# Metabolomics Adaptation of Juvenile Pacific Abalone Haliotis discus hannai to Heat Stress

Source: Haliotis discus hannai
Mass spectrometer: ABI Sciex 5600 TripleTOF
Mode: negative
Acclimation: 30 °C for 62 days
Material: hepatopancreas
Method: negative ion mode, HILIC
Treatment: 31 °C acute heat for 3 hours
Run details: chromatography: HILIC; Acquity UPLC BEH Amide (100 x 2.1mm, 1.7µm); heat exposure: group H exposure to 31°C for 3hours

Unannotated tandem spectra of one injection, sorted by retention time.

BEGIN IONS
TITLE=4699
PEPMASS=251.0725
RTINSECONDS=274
41.9942 29
44.9994 29
57.9765 33
59.0147 33
61.9877 33
65.0144 29
67.0297 100
68.0101 29
71.0164 29
72.0135 67
78.9215 29
80.9619 29
81.9767 29
83.9942 33
85.0277 29
87.0114 29
91.0206 29
95.0461 29
96.9918 29
111.0011 29
112.0101 33
119.0466 29
123.0042 29
126.9046 29
127.0424 29
141.0362 29
156.0629 33
200.0434 33
END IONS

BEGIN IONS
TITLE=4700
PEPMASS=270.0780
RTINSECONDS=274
42.0006 6
61.9866 6
67.0320 5
79.9636 6
80.9670 6
95.0201 5
96.0420 5
104.0496 5
107.0642 5
111.0277 5
117.0176 5
124.0053 100
136.0100 5
138.0086 5
139.0241 5
142.0210 5
155.0778 5
166.0145 11
174.0196 5
190.0118 5
193.0809 5
210.0091 5
224.1468 6
END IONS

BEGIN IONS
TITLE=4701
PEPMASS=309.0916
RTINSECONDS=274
59.0169 50
61.9910 50
71.0519 43
80.9695 43
85.0057 43
85.9985 43
88.0066 43
96.9669 43
99.0020 50
116.0073 43
123.9944 50
125.0324 43
129.0540 43
136.0871 43
138.0168 50
139.0373 50
141.0096 43
144.9753 43
146.0840 100
151.0236 43
155.1041 43
161.0975 50
162.0728 50
164.0683 43
165.0057 43
179.1042 100
189.0483 50
217.1208 50
END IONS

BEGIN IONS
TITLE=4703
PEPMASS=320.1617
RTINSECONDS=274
61.9877 100
257.1435 4
END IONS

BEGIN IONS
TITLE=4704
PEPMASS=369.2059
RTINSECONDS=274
42.0015 43
59.0147 50
61.9910 100
80.9670 43
85.0264 43
87.0547 43
101.0201 43
122.9699 43
124.0084 100
124.9727 43
127.0456 43
130.0184 43
131.0331 43
139.0307 43
143.0830 43
145.9533 43
148.0114 50
164.0486 43
166.0996 43
173.1106 50
181.0919 43
205.0674 100
212.0997 50
227.1358 100
272.1621 50
309.0877 50
333.2224 100
351.2317 50
END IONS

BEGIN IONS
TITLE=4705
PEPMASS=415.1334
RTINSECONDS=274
44.9966 43
59.0158 43
61.9855 50
66.0108 43
72.9911 43
101.0229 43
111.9878 43
116.9249 43
122.0321 43
130.0249 43
144.9465 43
150.0615 43
155.0778 43
159.0209 43
160.0895 43
169.0247 43
180.0684 43
183.0317 43
186.0326 43
194.0134 50
217.0835 50
267.1154 50
272.9509 50
293.0928 50
295.0907 100
314.9734 50
339.1073 50
383.0738 100
END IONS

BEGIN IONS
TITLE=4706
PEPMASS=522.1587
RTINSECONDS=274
61.9888 7
69.0081 6
96.0199 13
120.0099 7
132.0405 6
139.0291 33
140.0267 7
150.0271 6
151.1152 6
174.9812 6
182.0331 100
183.0260 7
183.1629 6
205.9841 6
213.1366 6
214.1163 6
232.0568 6
240.8274 6
250.1273 6
252.0981 6
258.1428 6
281.9863 7
285.7438 6
295.0834 6
300.9884 6
301.1640 6
315.2054 6
406.2515 7
END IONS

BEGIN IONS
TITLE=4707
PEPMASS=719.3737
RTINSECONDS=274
78.9589 10
171.0055 100
182.0368 7
204.0865 7
391.1612 7
END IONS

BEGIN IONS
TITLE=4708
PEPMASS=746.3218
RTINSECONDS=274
61.9866 100
63.0042 21
171.0073 50
182.0274 21
200.0494 21
294.1933 21
311.1740 21
333.1404 21
391.1807 25
420.1138 21
428.9915 21
440.0201 21
456.9622 21
471.1812 21
475.6546 21
481.9152 21
483.9720 21
493.1101 21
501.2225 21
502.1573 21
503.0552 21
504.9545 21
537.2224 25
538.8979 21
545.9872 21
556.9699 21
562.1857 21
719.2349 50
END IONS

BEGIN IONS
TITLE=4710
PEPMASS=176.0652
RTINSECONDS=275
59.0136 100
60.0186 6
64.9566 5
65.9993 5
74.0211 5
86.9969 5
114.0674 5
END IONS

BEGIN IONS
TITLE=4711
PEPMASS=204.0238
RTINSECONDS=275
59.0125 100
60.0197 67
61.9887 29
69.0559 29
75.0232 29
83.0373 29
84.9965 29
90.9950 29
93.0102 29
96.0226 29
111.0320 33
114.0929 29
116.0920 29
122.0024 29
130.0984 29
142.0962 33
147.0332 29
156.0873 33
END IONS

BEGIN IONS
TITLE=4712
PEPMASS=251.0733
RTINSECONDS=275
59.0147 33
61.9909 100
66.0005 29
67.0343 29
68.0147 29
83.9941 33
84.9874 33
87.0139 29
91.0554 29
93.0305 29
94.0280 29
99.0033 33
104.0509 29
107.0525 29
108.0552 29
111.0024 29
112.0056 29
113.0192 29
118.9882 29
122.9714 29
124.0099 33
125.0213 29
127.0359 33
139.0372 33
175.0219 33
178.0374 33
179.0231 33
207.0542 33
END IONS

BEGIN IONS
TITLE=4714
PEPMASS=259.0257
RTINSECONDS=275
59.0136 100
68.0228 29
71.0116 29
78.9189 67
79.9572 29
81.0377 29
83.0476 29
84.0508 29
87.0559 29
95.0515 29
96.9557 100
99.0523 29
101.0765 33
106.9798 29
113.0207 29
115.0194 29
116.9567 29
131.0845 29
133.0061 29
138.9676 33
141.0595 29
145.0919 29
151.0494 29
173.0291 29
177.1441 29
181.1258 29
197.1498 33
199.1736 33
END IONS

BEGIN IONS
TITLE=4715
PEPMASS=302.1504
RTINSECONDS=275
60.0153 7
61.9909 17
78.9176 17
80.9151 100
82.9068 7
88.0447 9
96.9613 7
98.0603 7
98.9963 7
100.0745 7
102.0551 7
110.0289 9
114.0209 7
115.0858 9
124.0114 17
127.0803 7
129.0587 7
134.9940 9
139.0355 9
139.9783 9
141.0077 7
143.9921 7
145.0124 7
147.0639 7
154.0591 7
172.1152 17
242.0259 17
258.1109 9
END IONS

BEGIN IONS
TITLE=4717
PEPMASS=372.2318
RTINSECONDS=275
61.9876 67
73.0270 29
82.0733 29
94.9789 29
96.0157 29
98.0269 29
104.0337 29
122.9729 29
124.0036 100
126.0211 29
137.9870 29
150.9889 33
168.0339 29
170.0016 29
174.9903 29
185.9539 29
189.0790 29
198.0407 29
209.1565 29
224.0245 33
225.0500 33
306.1838 67
308.1912 67
309.0948 33
312.0493 33
312.2976 67
324.1927 33
354.2058 67
END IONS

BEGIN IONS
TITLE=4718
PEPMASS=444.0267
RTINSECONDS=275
59.0147 50
61.9898 50
84.0057 43
111.0232 43
122.9729 43
126.0195 43
139.0190 43
141.0478 43
152.0545 43
154.0538 43
173.0161 43
179.1115 100
182.0310 43
184.0653 43
186.0152 43
191.0668 43
199.9915 43
205.0129 43
205.9193 43
216.1443 43
217.0129 43
218.1157 43
219.9876 43
223.0286 43
236.1137 43
273.9754 50
372.2101 100
400.2122 50
END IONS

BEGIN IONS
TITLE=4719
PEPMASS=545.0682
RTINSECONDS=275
61.9876 23
95.0254 6
109.0479 6
124.0052 23
125.0339 100
134.0356 6
139.0190 8
159.0207 6
165.9890 6
182.0253 8
195.0010 23
203.1058 6
205.0632 6
217.0108 6
229.0989 6
239.9447 6
293.0371 15
321.0502 15
372.0122 6
376.0863 6
378.0073 6
395.9951 6
397.8793 6
399.0126 15
419.0799 50
424.9315 8
467.1719 8
527.2881 8
END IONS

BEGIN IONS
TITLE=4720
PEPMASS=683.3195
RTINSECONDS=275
61.9920 43
79.9547 43
124.0052 100
125.0402 50
145.0513 43
157.0597 43
182.0291 50
183.0258 43
184.9836 43
195.0167 43
204.0923 43
207.1129 43
230.1338 43
234.0259 43
237.0604 43
298.1860 43
321.0552 43
344.9911 43
350.9601 43
367.1143 43
389.0901 43
391.1719 43
397.9887 43
401.1432 43
402.9974 43
419.0684 50
545.0019 50
545.1332 100
END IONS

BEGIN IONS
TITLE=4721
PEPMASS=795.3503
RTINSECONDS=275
124.0114 21
343.1456 21
384.1716 21
424.0948 21
467.9832 21
469.0083 21
527.2300 21
530.0701 21
545.0872 21
550.0461 21
560.9729 21
601.0564 21
601.2425 50
601.8491 21
608.3168 21
621.7202 21
647.2050 21
648.9473 21
655.2488 21
657.2721 100
667.8925 21
670.0261 21
683.2809 21
697.1775 21
699.2719 21
713.3669 21
714.0802 21
735.3331 25
END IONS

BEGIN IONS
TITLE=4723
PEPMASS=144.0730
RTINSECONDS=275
42.0005 100
44.0150 8
55.0243 8
57.9785 8
59.0114 9
61.9887 8
65.0166 8
69.0325 8
70.0180 9
72.0456 8
81.0340 18
82.0300 18
83.0476 18
99.9325 27
116.0602 8
END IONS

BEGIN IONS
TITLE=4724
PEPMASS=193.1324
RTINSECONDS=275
44.9984 50
58.0085 43
59.0157 100
61.9898 43
68.0158 43
71.0092 43
72.9946 43
79.9572 43
105.0654 43
107.9850 43
122.0707 43
125.0276 43
130.9462 43
133.0159 43
137.0246 43
150.9371 43
175.1075 43
END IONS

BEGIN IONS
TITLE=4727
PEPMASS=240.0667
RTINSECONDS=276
59.0157 25
60.0186 5
61.9898 10
65.0019 4
67.0331 4
78.9189 4
79.9585 20
80.9694 15
85.0328 4
89.0285 5
90.0204 4
92.9980 4
94.9789 5
98.0353 4
106.9827 4
114.0224 4
124.0052 39
125.0653 4
134.0194 4
136.0131 5
148.9668 10
150.9371 5
166.0198 100
192.9518 10
196.0247 15
207.9936 5
210.9631 5
224.0266 15
END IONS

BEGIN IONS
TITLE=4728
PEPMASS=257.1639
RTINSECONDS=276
41.9987 24
59.0125 8
81.0340 10
82.0682 5
83.0489 66
100.0773 5
112.0755 8
125.0747 5
127.0407 8
130.0888 100
195.1482 10
239.1378 8
240.1189 5
END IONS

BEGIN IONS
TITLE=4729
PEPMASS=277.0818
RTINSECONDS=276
40.0199 67
41.9987 67
47.0047 29
59.0136 33
61.9887 67
71.0116 29
78.9189 29
79.9560 29
81.0327 33
82.0670 29
83.0501 67
84.0147 29
86.0231 29
87.0074 29
102.0168 29
116.9962 29
119.9790 29
124.0005 29
125.0716 29
128.1073 29
130.0824 67
132.9851 29
140.0299 29
187.0362 33
196.9683 33
236.9890 67
248.9727 100
257.1410 67
END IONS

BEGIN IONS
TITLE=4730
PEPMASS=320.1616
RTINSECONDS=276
61.9876 100
END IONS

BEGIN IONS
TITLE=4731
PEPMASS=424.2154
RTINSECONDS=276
61.9909 12
124.0021 16
129.1049 8
173.0938 34
203.1058 100
END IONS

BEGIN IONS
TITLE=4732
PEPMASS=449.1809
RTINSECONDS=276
79.9560 34
99.0047 15
113.0237 15
118.9836 15
120.0175 15
124.0083 100
125.0182 15
138.9875 17
142.0509 34
145.0293 68
152.9969 15
155.0444 15
169.0410 15
173.1012 17
182.0347 17
184.0062 17
187.0439 15
202.0617 15
203.1018 34
210.0598 15
217.0502 17
220.0814 15
223.0118 15
228.0621 17
247.0627 68
301.9812 17
324.0333 17
348.1121 51
END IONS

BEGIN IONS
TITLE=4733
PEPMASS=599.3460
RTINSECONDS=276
85.0108 43
100.0379 50
124.0099 50
185.0638 43
195.0108 43
197.0551 43
243.1422 43
246.0830 50
252.0599 43
257.1320 43
267.1312 43
271.0061 43
273.1294 43
286.9801 43
288.0715 50
289.2103 43
297.1337 100
338.1217 50
355.1533 50
372.2019 50
391.0524 43
395.1621 43
402.0275 43
407.1976 43
438.2057 43
454.2831 50
555.2195 50
563.2418 50
END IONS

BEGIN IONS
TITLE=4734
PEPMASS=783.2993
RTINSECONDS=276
124.0099 100
212.0565 86
271.0038 86
304.0580 86
311.1042 86
331.0324 86
402.0811 86
440.9841 86
499.0503 86
511.2418 86
533.0542 100
554.2795 86
582.2329 86
584.2386 86
598.2277 86
599.1526 86
643.1501 86
658.3317 100
658.4615 86
679.1985 86
700.9488 86
707.2657 86
743.5951 86
781.3999 86
END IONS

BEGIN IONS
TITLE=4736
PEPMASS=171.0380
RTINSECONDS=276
53.0420 43
61.9897 43
69.0325 43
80.9706 43
87.0492 43
108.0214 50
109.0272 100
127.0421 50
END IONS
